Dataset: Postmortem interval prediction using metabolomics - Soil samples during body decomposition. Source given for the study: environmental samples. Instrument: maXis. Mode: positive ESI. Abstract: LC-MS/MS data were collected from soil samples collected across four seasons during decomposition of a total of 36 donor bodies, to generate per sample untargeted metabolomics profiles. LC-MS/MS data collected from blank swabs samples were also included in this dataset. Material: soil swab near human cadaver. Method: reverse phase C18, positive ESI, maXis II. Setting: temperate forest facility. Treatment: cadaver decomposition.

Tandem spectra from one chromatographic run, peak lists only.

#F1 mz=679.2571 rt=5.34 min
365.135 100
337.102 45
366.141 21
365.233 9
338.110 8
366.234 7
363.122 6
367.201 5
335.216 4

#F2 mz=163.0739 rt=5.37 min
163.072 100
105.032 28

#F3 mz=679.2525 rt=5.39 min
365.133 100
337.101 54
366.134 21
365.231 9
367.137 7
338.104 7
367.204 6
227.131 5
365.202 5

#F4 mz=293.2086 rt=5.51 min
277.209 100
277.187 43
149.054 39
165.122 32
291.145 32
183.059 31
245.195 28
275.207 28
149.092 26
150.065 26
175.102 25
111.071 25
189.111 25
197.120 20
283.023 19
259.083 17
274.192 17
206.168 16

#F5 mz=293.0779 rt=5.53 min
293.076 100
277.220 22
169.091 9
95.052 9
223.130 8
151.101 7
241.187 7
291.191 7
275.092 6
157.105 6
165.111 6
277.152 6
150.062 6
246.155 6
277.179 5
259.209 5
177.168 5
95.091 5

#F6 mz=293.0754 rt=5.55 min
293.077 100
277.230 27
105.038 24
247.198 19
275.190 18
197.007 17
277.179 17
207.116 15
231.130 14
255.208 14
122.109 14
257.171 14
161.095 13
133.083 12
269.082 11
161.082 10
265.218 10
163.114 10

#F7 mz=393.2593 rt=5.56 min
393.255 100
165.035 8
391.237 8
101.061 8
123.049 8
231.169 7
261.193 7
347.209 6
373.300 5
377.332 5
377.265 5
260.180 5
153.085 5
209.133 5
189.100 5
347.176 5
327.188 4
230.148 4

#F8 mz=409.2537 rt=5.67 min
409.255 100
321.165 39
391.237 29
322.172 22
255.129 21
392.210 21
407.152 19
100.089 19
277.206 17
156.036 17
188.006 16
96.093 16
269.135 16
127.043 15
245.051 15
184.059 13
185.118 13
146.136 13

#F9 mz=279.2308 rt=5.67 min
279.228 100
127.107 28
261.211 25
91.056 22
148.999 21
97.103 18
169.165 18
175.120 18
123.117 18
277.182 18
149.087 18
166.159 18
169.107 18
129.089 17
209.153 17
177.119 16
247.202 16
81.069 16

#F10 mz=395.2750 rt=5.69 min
395.276 100
393.195 33
245.077 32
281.139 21
393.264 17
95.047 16
379.300 15
133.089 14
380.282 13
189.120 12
123.003 12
325.112 12
163.152 11
209.144 11
277.167 11
163.078 11
195.091 10
337.108 10

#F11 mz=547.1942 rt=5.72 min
337.105 100
233.082 18
338.111 17
545.189 13
545.300 7
545.356 7
231.108 5
325.243 5
239.139 4
369.093 4

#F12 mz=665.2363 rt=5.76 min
351.119 100
337.104 77
352.124 22
338.110 16
663.431 8
333.202 4

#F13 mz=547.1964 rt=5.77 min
337.102 100
338.108 18
545.345 12
233.080 7
255.235 6

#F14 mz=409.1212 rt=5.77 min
409.124 100
407.153 20
277.215 16
407.218 15
323.192 14
169.877 13
295.208 12
108.046 12
171.103 12
177.112 12
225.097 11
311.159 10
391.202 10
237.157 9
293.197 9
342.214 9
317.193 9
283.154 8

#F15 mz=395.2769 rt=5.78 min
395.278 100
393.133 11
393.257 7
145.127 7
245.093 6
214.161 6
180.093 6
287.169 6
279.109 6
305.233 5
117.072 5
177.127 5
337.114 5
150.067 5
255.129 5
199.106 5
359.208 5
278.214 5

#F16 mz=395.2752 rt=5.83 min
395.272 100
393.263 13
393.209 10
393.084 8
393.127 8
252.082 6
155.129 6
285.115 5
241.192 5
393.354 5
123.112 5
193.115 5
229.106 5
393.314 5
261.140 5
121.104 4
347.022 4
233.104 4

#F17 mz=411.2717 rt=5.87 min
411.274 100
295.151 37
393.266 15
169.046 13
255.118 11
296.156 7
99.057 4
309.158 4
392.323 4
352.255 4
409.264 4
317.236 4
296.092 3
93.068 3
156.044 3
252.146 3
272.134 3
190.774 3

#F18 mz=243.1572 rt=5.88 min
243.157 100
187.127 14
169.120 10
183.076 7
166.124 6
109.059 6
185.152 6
187.087 5
171.118 5
123.121 4
119.089 4

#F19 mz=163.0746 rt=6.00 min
163.072 100
105.032 51
106.039 6

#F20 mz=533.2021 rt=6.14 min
362.126 100
163.075 46
503.132 38
105.034 20
399.111 19
363.130 12
521.141 9
504.135 7
133.088 6
164.077 6
301.100 5
505.145 5
381.105 5
295.082 5
319.049 4

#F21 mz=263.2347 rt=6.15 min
263.233 100
245.227 49
95.089 18
107.086 15
109.101 14
177.169 12
175.136 12
180.180 10
219.197 10
81.055 9
123.112 9
161.131 9
165.118 9
175.103 9
137.129 9
113.096 8
139.085 8
109.065 7

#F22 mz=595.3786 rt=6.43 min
595.375 100
297.241 22
279.229 19
298.245 15
133.082 8
593.344 7
593.304 5
294.214 5
592.380 5
309.176 4
415.275 4
279.178 4
592.437 4
183.206 4
177.114 4
155.089 4
119.089 4
437.245 4

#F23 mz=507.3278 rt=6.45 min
507.324 100
133.088 11
505.299 9
327.207 6
319.215 4
505.218 4
89.062 4
99.113 3
504.337 3
243.124 3
279.226 3
177.114 3
227.238 3
419.225 3
263.205 2
206.163 2
97.103 2
399.264 2

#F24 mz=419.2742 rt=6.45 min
419.276 100
163.076 14
177.112 11
239.145 6
164.080 5
133.081 5
213.132 4
265.163 4
85.102 3
417.307 3
333.167 3
289.137 3
177.168 3
87.037 3
197.014 3
385.312 3
105.037 3
217.166 3

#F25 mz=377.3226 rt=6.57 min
377.320 100
195.120 94
133.083 25
196.127 14
151.090 10
113.129 10
177.110 9
107.066 8
89.056 6
315.285 6
149.056 5
129.091 5
271.256 5
257.151 5
375.231 4
331.161 4
272.259 4
360.276 4

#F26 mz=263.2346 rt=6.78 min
263.233 100
245.217 21
147.122 16
137.096 15
246.208 14
135.115 14
181.150 14
109.102 13
245.188 11
161.125 10
123.114 10
163.149 7

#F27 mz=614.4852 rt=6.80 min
614.481 100
597.451 24
133.084 15
177.111 12
415.242 8
315.296 6
271.265 6
183.215 5
598.433 4
611.444 4
221.145 4
371.229 4
598.473 4
553.408 3
113.136 3
325.200 3
134.088 3
311.259 3

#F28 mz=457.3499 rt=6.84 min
457.344 100
455.351 7
419.300 3
455.286 3
235.207 2
439.334 2
269.096 2
437.297 2
357.194 2
99.045 2
137.094 1
229.152 1
402.352 1
438.365 1
183.111 1
256.965 1
159.066 1
313.200 1

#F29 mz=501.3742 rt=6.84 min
501.371 100
499.372 3
97.100 2
117.086 2
219.092 2
484.358 2
233.160 2
486.396 2
327.142 1
443.339 1
117.050 1
461.317 1
229.145 1
482.331 1
499.172 1
207.105 1
186.117 1
413.296 1

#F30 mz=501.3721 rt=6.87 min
501.373 100
499.369 7
499.167 3
149.064 3
175.101 2
485.324 2
233.167 2
339.254 2
271.114 2
239.150 2
443.349 2
499.295 2
499.331 2
311.123 2
337.222 2
145.116 2
204.146 2
309.127 2

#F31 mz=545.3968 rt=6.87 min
545.399 100
337.059 5
543.386 5
357.306 4
337.101 3
189.113 3
383.235 3
251.172 3
180.134 3
137.056 2
167.037 2
202.126 2
483.359 2
338.282 2
349.173 2
95.054 2
129.057 2
215.084 2

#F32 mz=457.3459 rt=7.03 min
457.346 100
455.351 4
177.158 4
231.122 3
455.320 3
455.245 2
302.145 2
247.074 2
441.363 2
437.293 2
325.291 2
441.322 2
135.039 2
233.145 2
311.287 2
197.097 2
271.191 2
300.194 2

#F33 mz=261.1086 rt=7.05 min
261.108 100
171.117 5
103.067 4
235.086 2
244.757 2
259.117 1

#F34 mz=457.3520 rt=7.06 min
439.345 100
325.287 90
179.041 80
207.159 77
206.159 72
423.297 71
269.126 69
455.283 66
437.308 65
119.092 64
441.322 64
241.201 63
167.106 61
441.376 61
455.314 61
455.358 60
281.252 58
153.121 55

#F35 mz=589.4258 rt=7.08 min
589.430 100
587.391 5
257.266 4
145.048 4
155.085 3
273.170 3
178.114 3
343.069 3
409.343 3
176.064 3
223.104 3
379.264 2
205.146 2
337.171 2
269.239 2
217.123 2
393.343 2
427.350 2

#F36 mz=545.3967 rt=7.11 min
545.400 100
337.100 18
233.046 8
186.126 8
337.056 6
543.389 5
261.102 5
233.181 5
291.218 4
244.157 4
175.120 4
233.073 4
245.136 4
227.132 4
283.201 4
243.066 4
101.088 4
319.222 4

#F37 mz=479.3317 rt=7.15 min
479.327 100
221.116 71
325.200 59
167.065 36
123.079 33
183.100 28
319.218 26
235.130 26
124.082 19
207.102 19
137.114 18
165.092 18
337.212 17
321.203 17
433.321 15
197.071 14
477.202 13
93.014 13

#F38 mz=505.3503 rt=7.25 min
505.347 100
377.275 6
183.145 5
502.349 5
241.148 5
193.130 4
115.081 4
261.112 4
153.025 4
175.113 4
287.066 4
459.302 4
279.206 4
503.330 4
252.236 4
285.174 4
167.002 4
247.163 4

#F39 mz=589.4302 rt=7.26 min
589.426 100
411.370 18
412.369 7
429.365 5
305.146 4
412.278 3
93.066 2
223.078 2
517.182 2
179.083 2
235.083 2
105.068 2
137.124 2
411.283 2
229.148 2
586.453 2
587.294 2
587.324 2

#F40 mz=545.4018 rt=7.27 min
545.399 100
337.101 7
233.077 5
333.243 3
251.108 2
337.003 2
338.112 2
375.252 1
508.374 1
527.351 1
234.082 1
543.365 1
121.030 1
269.136 1
335.207 1
334.237 1
387.239 1
123.116 1

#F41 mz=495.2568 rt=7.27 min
495.253 100
493.324 24
439.183 8
365.183 5
215.123 4
247.221 4
119.090 4
235.153 3
440.207 3
197.156 3
163.085 3
217.102 3
321.247 3
221.147 3
493.257 2
221.116 2
239.177 2
191.036 2

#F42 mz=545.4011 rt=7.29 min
545.402 100
337.101 9
543.382 6
233.072 4
339.277 2
338.102 2
528.350 2
307.262 2
543.297 2
407.233 2
151.072 2
239.036 2
234.086 2
319.223 2
340.283 2
291.156 2
524.330 2
529.367 2

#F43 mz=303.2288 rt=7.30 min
145.089 100
219.157 65
89.058 62
239.158 62
301.271 57
228.145 54

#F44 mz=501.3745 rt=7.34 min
501.369 100
245.138 22
311.257 20
227.119 16
499.313 12
239.111 11
481.347 11
227.091 11
482.336 10
169.132 9
315.182 9
199.102 9
239.146 9
189.111 9
157.117 7
221.233 7
375.111 7
401.299 7

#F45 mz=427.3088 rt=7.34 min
427.303 100
381.323 11
299.258 7
411.264 4
242.150 4
179.182 4
425.337 4
269.199 4
95.090 3
325.157 3
357.314 3
389.316 3
382.303 3
393.308 3
231.162 3
142.082 3
317.201 3
411.345 3

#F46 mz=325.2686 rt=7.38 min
325.269 100
189.107 6
121.103 6
107.090 6
241.223 5
308.282 5
119.089 5
307.304 5
97.075 5
93.067 4
126.122 4
282.253 4
249.227 3
290.230 3
224.965 3
149.093 3

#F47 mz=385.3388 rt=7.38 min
383.279 100
367.336 48
385.342 38
159.120 15
173.131 15
95.086 15
367.292 12
284.262 11
129.127 11
130.085 11
123.116 9
205.198 9
221.095 9
301.292 9
368.353 9
191.143 8
217.182 8
383.181 8

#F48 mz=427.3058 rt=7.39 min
425.321 100
425.287 91
425.246 86
411.350 71
195.118 33
365.303 31
251.133 30
128.150 28
213.149 28
261.252 27
411.295 27
185.131 26
407.329 26
211.000 26
186.125 25
173.131 24
228.142 24
260.078 24

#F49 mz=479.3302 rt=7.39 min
221.116 100
337.238 79
477.317 76
214.076 58
123.072 51
183.100 49
319.220 49
443.336 45
182.086 45
122.067 44
181.087 43
243.124 42
241.165 39
127.109 38
204.140 38
465.395 37
221.090 36
267.149 36

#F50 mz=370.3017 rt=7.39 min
370.302 100
368.348 67
368.261 29
259.151 20
279.227 18
309.278 18
215.132 16
204.147 15
107.088 15
265.218 13
366.135 13
277.186 12
293.307 11
249.213 9
230.044 6
141.092 5
367.158 4

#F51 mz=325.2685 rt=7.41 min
325.266 100
266.241 44
323.178 34
107.056 29
111.036 26
207.211 24
305.268 22
157.109 20
279.050 19
247.239 18
289.239 18
309.210 18
323.231 15
94.076 14
190.172 14
177.173 13
323.151 8
276.883 7

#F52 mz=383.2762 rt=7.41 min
383.273 100
381.321 25
243.168 17
381.273 15
365.304 14
95.084 14
215.182 14
191.179 13
325.298 13
363.276 13
367.339 12
227.158 11
155.117 11
235.213 11
355.279 11
294.252 10
159.113 10
212.134 10

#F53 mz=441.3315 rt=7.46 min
441.326 100
423.364 28
423.327 22
421.318 21
105.075 19
233.148 18
231.205 17
228.165 17
439.307 17
439.369 17
141.123 17
197.117 16
215.120 16
235.236 16
214.161 15
217.174 15
113.089 15
264.241 15

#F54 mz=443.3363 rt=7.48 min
441.322 100
441.370 43
287.200 33
327.264 28
424.334 27
425.340 26
233.066 25
185.072 24
147.111 18
233.182 17
201.162 16
389.167 16
219.173 16
328.279 16
159.094 15
257.235 15
427.354 15
341.256 14

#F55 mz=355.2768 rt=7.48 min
313.294 100
331.282 75
263.227 64
83.087 61
265.259 56
245.219 54
247.237 50
93.040 49
257.082 48
336.272 46
246.167 43
230.151 42
147.069 41
231.126 40
135.116 39
335.292 39
353.242 39
353.275 39

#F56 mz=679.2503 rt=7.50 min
365.136 100
337.103 65
366.134 17
338.107 16
676.461 16
677.457 11
677.407 10
367.153 8
165.089 6
367.125 5
491.372 5
365.052 4
677.366 4

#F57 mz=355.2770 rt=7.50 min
355.275 100
331.300 22
99.063 9
332.308 9
353.316 8
203.147 8
165.114 8
353.293 8
147.089 7
233.072 7
299.244 7
247.228 7
336.175 7
113.131 6
125.082 6
279.216 6
265.238 6
109.108 6

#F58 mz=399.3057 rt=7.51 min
399.308 100
397.291 22
163.076 15
397.236 11
111.115 10
397.328 10
325.198 10
181.124 9
143.061 9
352.317 9
397.363 9
188.156 9
397.132 8
362.313 7
268.268 7
325.150 7
383.260 7
360.224 7

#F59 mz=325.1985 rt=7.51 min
325.195 100
265.249 17
323.219 15
209.191 14
233.191 14
199.209 12
253.170 11
307.283 10
251.119 10
137.096 9
97.101 9
99.060 6
225.156 3

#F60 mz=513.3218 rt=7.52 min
513.316 100
173.121 13
339.263 10
309.238 10
164.017 8
353.205 8
123.077 8
215.139 7
493.200 7
225.118 7
273.185 7
167.147 7
461.331 7
95.086 7
275.106 6
109.099 6
338.215 6
474.375 6

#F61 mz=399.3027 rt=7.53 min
397.295 100
381.331 38
299.271 28
241.213 26
323.296 25
148.120 24
260.066 24
97.067 21
282.228 21
397.160 20
321.324 20
397.363 20
147.111 19
157.072 18
331.257 18
95.093 18
342.293 18
365.348 17

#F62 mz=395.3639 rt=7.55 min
395.367 100
145.102 36
187.148 33
201.153 26
205.187 25
241.165 22
151.100 22
105.070 20
81.072 19
95.085 18
246.103 18
213.144 17
393.333 17
233.200 16
93.069 15
289.181 15
241.207 15
185.113 15

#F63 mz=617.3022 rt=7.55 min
617.309 100
315.093 18
269.129 11
275.028 10
259.038 8
615.411 8
389.180 7
389.153 6
561.247 6
331.079 5
179.066 5
543.233 5
331.095 5
279.217 5
316.090 5
317.176 5
615.469 5
487.180 4

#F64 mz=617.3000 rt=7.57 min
617.299 100
315.104 13
269.133 12
615.420 8
389.172 8
331.090 7
259.029 6
615.478 6
179.067 5
333.112 4
561.260 4
297.233 4
487.184 3
270.147 3
315.173 3
315.053 3
233.096 3
333.083 3

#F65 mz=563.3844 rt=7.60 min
563.380 100
207.134 94
267.156 52
251.123 50
298.140 42
207.097 39
561.355 26
165.084 24
561.453 21
266.142 21
267.125 13
208.110 12
251.081 11
124.051 11
335.228 11
298.093 9
337.236 9
560.421 9

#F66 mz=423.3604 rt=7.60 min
405.354 100
133.079 87
237.028 70
243.195 67
269.231 66
180.994 66
405.262 61
421.355 61
421.289 61
237.055 58
226.174 57
349.180 57
367.160 55
157.122 54
107.094 52
265.254 52
311.129 52
368.179 51

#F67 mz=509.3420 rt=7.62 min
509.345 100
507.362 22
239.222 4
493.349 4
453.343 4
197.081 3
249.146 3
135.113 3
281.129 3
271.133 3
85.068 3
353.237 3
167.070 3
489.372 3
257.247 3
507.256 3
299.264 3
213.107 3

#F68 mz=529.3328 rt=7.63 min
251.053 100
381.196 80
325.127 72
223.058 47
269.057 28
179.073 28
455.261 25
381.155 24
252.051 23
307.119 18
326.121 17
223.030 16
195.065 16
382.160 13
207.058 12
509.388 12
229.139 12
510.424 12

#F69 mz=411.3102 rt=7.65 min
411.305 100
393.336 13
409.298 11
247.226 10
93.069 10
187.133 8
157.120 8
171.116 7
217.169 7
273.255 7
131.082 7
277.209 7
95.086 6
217.149 6
368.352 6
203.147 6
271.165 6
178.129 5

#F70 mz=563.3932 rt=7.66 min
207.135 100
563.391 71
298.138 46
267.157 44
251.126 36
207.104 22
165.087 19
208.138 15
249.148 13
266.148 12
561.389 10
268.158 8
299.146 6
409.256 6
395.233 6
561.451 6
411.354 4
252.124 4

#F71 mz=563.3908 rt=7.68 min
207.134 100
563.391 73
283.261 59
265.252 53
298.139 49
251.121 38
267.155 36
165.087 15
249.148 14
247.237 14
208.138 14
547.510 13
266.257 13
284.262 13
266.147 12
135.116 9
309.282 9
409.250 8

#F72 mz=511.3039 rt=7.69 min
511.303 100
213.105 15
231.113 14
509.347 10
495.352 7
169.077 5
339.301 5
147.106 5
347.220 5
211.149 5
491.343 4
157.088 4
509.274 4
227.131 4
110.106 4
200.129 4
232.114 4
327.194 4

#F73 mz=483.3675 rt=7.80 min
483.366 100
481.349 59
217.162 11
201.150 10
189.111 9
481.400 9
465.384 9
184.124 8
125.094 8
445.377 8
466.509 8
239.247 8
326.277 8
480.371 8
263.160 7
312.253 7
177.160 7
240.237 7

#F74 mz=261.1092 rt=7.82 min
124.087 100
